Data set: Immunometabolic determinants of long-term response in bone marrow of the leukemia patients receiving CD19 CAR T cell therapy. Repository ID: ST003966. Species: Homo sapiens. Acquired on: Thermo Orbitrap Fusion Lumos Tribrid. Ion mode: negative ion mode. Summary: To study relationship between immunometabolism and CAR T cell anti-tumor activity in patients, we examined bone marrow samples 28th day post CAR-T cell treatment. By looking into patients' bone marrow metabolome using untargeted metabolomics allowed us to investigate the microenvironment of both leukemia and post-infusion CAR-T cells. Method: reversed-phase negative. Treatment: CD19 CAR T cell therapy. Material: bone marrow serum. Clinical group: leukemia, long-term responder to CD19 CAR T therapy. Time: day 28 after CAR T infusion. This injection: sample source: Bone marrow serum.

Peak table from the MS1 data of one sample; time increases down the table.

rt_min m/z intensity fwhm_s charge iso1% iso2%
8.72 361.0103 1.1e6 59 - - -
8.72 287.0126 8.3e5 39 - - -
8.72 297.0168 4.3e5 51 - - -
8.72 198.9989 3.5e5 35 - - -
8.72 445.2448 2.6e5 4 - - -
8.72 547.0420 1.8e5 6 - - -
8.72 589.0140 1.6e5 4 - - -
8.73 272.9970 8.7e5 50 - - -
8.73 620.3446 7.7e5 3 - - -
8.73 609.3645 2.2e5 2 - - -
8.74 333.0177 8.3e5 68 - - -
8.74 537.2708 6.3e5 4 - - -
8.74 257.0043 4.4e5 128 - - -
8.74 301.2022 2.5e5 4 - - -
8.74 299.1865 1.7e5 6 - - -
8.74 553.0331 1.6e5 4 - - -
8.75 317.0231 5.2e5 43 - - -
8.75 257.1758 4.4e5 5 - - -
8.75 500.1357 3.5e5 6 - - -
8.76 267.1601 7.2e5 3 - - -
8.76 294.9825 5.4e5 5 - - -
8.76 333.0544 2.0e5 17 - - -
8.76 236.0962 1.9e5 4 - - -
8.76 415.0406 1.8e5 4 - - -
8.76 219.8455 1.7e5 3 - - -
8.77 230.9882 6.7e5 51 - - -
8.77 219.0051 4.7e5 36 - - -
8.77 329.0232 3.5e5 52 - - -
8.77 530.3013 2.8e5 9 - - -
8.77 753.4070 2.5e5 3 - - -
8.77 129.9363 2.5e5 21 - - -
8.77 634.3346 2.1e5 10 - - -
8.78 316.9867 8.2e5 18 - - -
8.78 134.8946 3.4e5 57 - - -
8.78 647.2367 2.5e5 2 - - -
8.78 502.9974 2.0e5 5 - - -
8.79 465.3224 1.2e6 2 - - -
8.79 337.0293 1.1e6 42 - - -
8.79 318.9826 8.9e5 6 - - -
8.79 447.1348 7.6e5 8 - - -
8.79 288.9915 6.6e5 51 - - -
8.79 351.0449 4.5e5 40 - - -
8.79 301.0285 2.8e5 27 - - -
8.79 608.3191 2.5e5 20 - - -
8.79 213.0145 2.5e5 32 - - -
8.79 227.0123 2.4e5 45 - - -
8.79 180.9894 2.3e5 8 - - -
8.79 508.3402 1.6e5 3 - - -
8.80 280.9851 8.2e5 42 - - -
8.80 267.0063 7.2e5 63 - - -
8.80 296.9793 5.6e5 7 - - -
8.80 281.0220 2.6e5 40 - - -
8.80 321.1473 2.3e5 3 - - -
8.81 315.0076 8.0e5 54 - - -
8.81 286.9762 2.3e5 7 - - -
8.81 247.0195 2.2e5 6 - - -
8.82 346.9946 9.7e5 50 - - -
8.82 561.0201 2.2e5 17 - - -
8.82 539.0171 2.1e5 35 - - -
8.83 363.0450 2.2e5 5 - - -
8.84 342.9833 6.5e5 5 - - -
8.84 491.2863 5.9e5 3 - - -
8.84 506.2656 5.7e5 4 - - -
8.84 584.2821 5.2e5 2 - - -
8.84 241.1446 4.9e5 2 - - -
8.84 367.0395 3.0e5 47 - - -
8.84 310.9773 2.0e5 5 - - -
8.85 262.9946 8.5e5 61 - - -
8.85 295.0012 7.4e5 47 - - -
8.85 319.0192 6.5e5 44 - - -
8.85 307.0192 6.4e5 24 - - -
8.85 175.0248 4.2e5 2 - - -
8.85 379.0394 3.6e5 44 - - -
8.85 128.9966 2.6e5 60 - - -
8.85 140.9959 2.4e5 14 - - -
8.85 217.0092 2.4e5 6 - - -
8.85 142.9925 2.0e5 8 - - -
8.85 447.0473 2.0e5 4 - - -
8.85 446.9910 1.9e5 10 - - -
8.85 357.0358 1.9e5 5 - - -
8.86 353.0239 7.2e5 64 - - -
8.86 224.9961 7.1e5 39 - - -
8.86 513.2703 2.7e5 2 - - -
8.86 389.0425 2.1e5 8 - - -
8.86 331.0389 2.1e5 23 - - -
8.86 200.9978 1.9e5 6 - - -
8.87 245.0030 6.8e5 50 - - -
8.89 493.1693 5.4e5 7 - - -
8.89 542.3368 3.9e5 40 - - -
8.89 356.9793 2.0e5 5 - - -
8.90 332.9982 9.6e5 50 - - -
8.90 350.2101 5.2e5 2 - - -
8.90 261.0156 4.8e5 41 - - -
8.90 309.0169 3.8e5 52 - - -
8.91 353.0041 1.1e6 67 - - -
8.91 447.2604 5.9e5 2 - - -
8.91 341.0232 4.3e5 43 - - -
8.91 577.0319 2.4e5 7 - - -
8.91 634.3347 1.9e5 5 - - -
8.92 349.0293 4.3e5 54 - - -
